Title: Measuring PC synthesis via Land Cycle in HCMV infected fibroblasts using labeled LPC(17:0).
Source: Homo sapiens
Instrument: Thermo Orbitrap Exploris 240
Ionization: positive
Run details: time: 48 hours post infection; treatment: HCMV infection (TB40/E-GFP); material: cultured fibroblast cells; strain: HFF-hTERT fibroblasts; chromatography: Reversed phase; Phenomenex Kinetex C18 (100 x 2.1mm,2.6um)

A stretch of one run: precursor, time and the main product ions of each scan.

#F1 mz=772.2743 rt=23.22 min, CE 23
83.080, 86 | 120.133, 81 | 121.865, 80 | 221.771, 91 | 381.763, 83 | 505.103, 92 | 630.404, 100 | 704.888, 95

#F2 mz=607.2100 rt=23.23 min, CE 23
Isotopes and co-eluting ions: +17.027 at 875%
146.050, 89 | 154.073, 100 | 189.906, 90 | 247.302, 98 | 342.990, 97 | 396.212, 88

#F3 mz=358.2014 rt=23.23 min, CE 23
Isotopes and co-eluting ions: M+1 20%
58.789, 78 | 96.207, 83 | 133.688, 67 | 144.611, 100 | 201.144, 77

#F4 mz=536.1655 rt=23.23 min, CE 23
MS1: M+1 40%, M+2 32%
172.045, 26 | 202.066, 47 | 218.168, 25 | 223.271, 27 | 281.051, 52 | 299.061, 100 | 415.037, 56 | 444.195, 34

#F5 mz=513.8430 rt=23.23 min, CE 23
83.799, 78 | 97.469, 93 | 100.376, 82 | 143.662, 98 | 214.111, 100

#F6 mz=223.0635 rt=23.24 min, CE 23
70.010, 13 | 70.018, 14 | 113.074, 15 | 114.145, 17 | 223.063, 100

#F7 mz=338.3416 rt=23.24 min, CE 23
61.312, 33 | 62.660, 31 | 112.686, 33 | 114.934, 40 | 153.555, 34 | 169.642, 37 | 186.585, 30 | 200.357, 30 | 209.384, 33 | 338.343, 100

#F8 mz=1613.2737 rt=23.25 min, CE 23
173.874, 89 | 230.298, 84 | 276.762, 91 | 281.842, 100 | 284.896, 92 | 1349.495, 98

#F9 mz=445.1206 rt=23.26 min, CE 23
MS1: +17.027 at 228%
187.835, 54 | 341.016, 57 | 359.028, 100 | 371.699, 51

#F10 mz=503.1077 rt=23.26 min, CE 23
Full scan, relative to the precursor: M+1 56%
114.922, 22 | 115.997, 24 | 165.173, 26 | 167.055, 26 | 281.051, 25 | 299.062, 100 | 359.028, 29 | 380.972, 26 | 415.038, 81

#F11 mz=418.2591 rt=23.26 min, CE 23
60.263, 54 | 96.189, 60 | 102.955, 51 | 105.356, 48 | 163.757, 50 | 350.893, 100 | 353.942, 52

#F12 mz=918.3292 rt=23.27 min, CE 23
151.154, 82 | 317.253, 86 | 536.341, 100 | 556.007, 82

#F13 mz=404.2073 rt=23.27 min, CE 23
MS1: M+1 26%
108.968, 90 | 112.002, 85 | 118.947, 75 | 151.152, 82 | 208.217, 81 | 352.962, 100

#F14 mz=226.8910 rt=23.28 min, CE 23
128.876, 58 | 223.097, 57 | 226.892, 100

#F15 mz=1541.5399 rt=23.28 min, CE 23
289.261, 83 | 356.345, 79 | 374.653, 91 | 830.231, 93 | 1134.292, 100

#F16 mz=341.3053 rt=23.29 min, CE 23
69.020, 60 | 161.892, 52 | 165.823, 52 | 173.097, 49 | 175.927, 49 | 177.906, 50 | 197.942, 55 | 213.951, 49 | 214.750, 51 | 291.214, 55 | 341.304, 100

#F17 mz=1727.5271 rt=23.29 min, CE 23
215.533, 81 | 274.731, 80 | 281.820, 79 | 283.396, 76 | 334.014, 82 | 342.936, 90 | 729.351, 84 | 846.915, 100 | 1607.210, 97

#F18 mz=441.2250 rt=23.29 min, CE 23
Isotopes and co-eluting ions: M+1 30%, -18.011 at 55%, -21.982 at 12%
57.021, 4 | 72.079, 4 | 159.918, 4 | 230.286, 3 | 340.222, 4 | 441.225, 100

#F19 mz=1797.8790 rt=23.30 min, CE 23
153.135, 61 | 169.189, 65 | 202.089, 100 | 210.841, 67 | 255.862, 54 | 391.571, 61 | 437.057, 65 | 438.718, 60 | 1317.628, 59 | 1419.346, 66

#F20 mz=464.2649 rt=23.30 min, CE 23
50.857, 96 | 51.089, 82 | 52.657, 91 | 55.738, 86 | 60.363, 82 | 76.416, 92 | 79.324, 96 | 85.219, 100 | 118.820, 91 | 121.667, 90 | 142.429, 86 | 210.006, 92 | 275.133, 99 | 304.084, 100 | 340.513, 87

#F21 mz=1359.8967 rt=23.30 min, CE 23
203.359, 86 | 236.255, 93 | 272.654, 85 | 558.892, 94 | 1318.292, 100

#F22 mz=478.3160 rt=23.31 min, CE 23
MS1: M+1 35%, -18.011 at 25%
70.552, 76 | 71.380, 86 | 80.679, 92 | 81.618, 84 | 103.701, 100 | 136.198, 77 | 141.428, 80 | 149.039, 90 | 169.446, 92 | 191.676, 77 | 193.367, 77 | 244.129, 84 | 264.526, 81 | 318.502, 83

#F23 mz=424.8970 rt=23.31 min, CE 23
59.051, 50 | 59.948, 55 | 206.256, 51 | 287.096, 48 | 308.962, 48 | 356.849, 100 | 381.911, 49

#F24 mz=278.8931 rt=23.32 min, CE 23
78.089, 90 | 93.061, 94 | 123.153, 100 | 200.006, 94

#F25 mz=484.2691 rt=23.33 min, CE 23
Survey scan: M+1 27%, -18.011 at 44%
54.618, 79 | 61.718, 94 | 68.224, 84 | 75.493, 76 | 75.688, 100 | 75.966, 91 | 90.252, 90 | 123.200, 86 | 143.405, 77 | 154.987, 99 | 183.450, 82

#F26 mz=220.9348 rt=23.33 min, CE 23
59.016, 14 | 90.977, 100 | 165.054, 19

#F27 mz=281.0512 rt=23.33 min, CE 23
81.903, 59 | 179.082, 58 | 245.124, 55 | 281.051, 100

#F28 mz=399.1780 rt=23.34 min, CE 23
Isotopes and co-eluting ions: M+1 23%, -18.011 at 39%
51.179, 2 | 55.599, 2 | 60.137, 2 | 62.010, 2 | 71.724, 2 | 73.693, 2 | 82.235, 2 | 89.392, 2 | 92.702, 2 | 104.652, 2 | 144.687, 2 | 158.219, 2 | 162.800, 2 | 206.669, 2 | 279.617, 2 | 399.178, 100

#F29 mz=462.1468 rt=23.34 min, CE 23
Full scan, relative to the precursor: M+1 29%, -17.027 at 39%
68.080, 50 | 75.875, 52 | 78.021, 53 | 202.066, 100 | 274.826, 61 | 275.248, 55 | 281.267, 52 | 289.172, 58 | 340.189, 50 | 444.276, 53

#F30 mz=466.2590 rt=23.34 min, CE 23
51.994, 88 | 119.858, 81 | 163.195, 82 | 166.796, 100 | 271.276, 85 | 330.173, 92 | 371.088, 94
